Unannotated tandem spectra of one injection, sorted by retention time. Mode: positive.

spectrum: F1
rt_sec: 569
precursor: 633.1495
mz_values: [195.1346,633.1487]
intensity_values: [1.7,100.0]

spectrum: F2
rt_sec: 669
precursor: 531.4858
mz_values: [90.9775,158.9629,200.9550,226.9508,531.4862]
intensity_values: [13.4,20.3,3.8,13.0,100.0]

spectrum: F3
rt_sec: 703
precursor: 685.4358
mz_values: [685.4357]
intensity_values: [100.0]

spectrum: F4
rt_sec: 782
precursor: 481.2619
mz_values: [479.2419,481.2591]
intensity_values: [11.2,100.0]

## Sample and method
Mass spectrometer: maXis
Run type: blank
Method: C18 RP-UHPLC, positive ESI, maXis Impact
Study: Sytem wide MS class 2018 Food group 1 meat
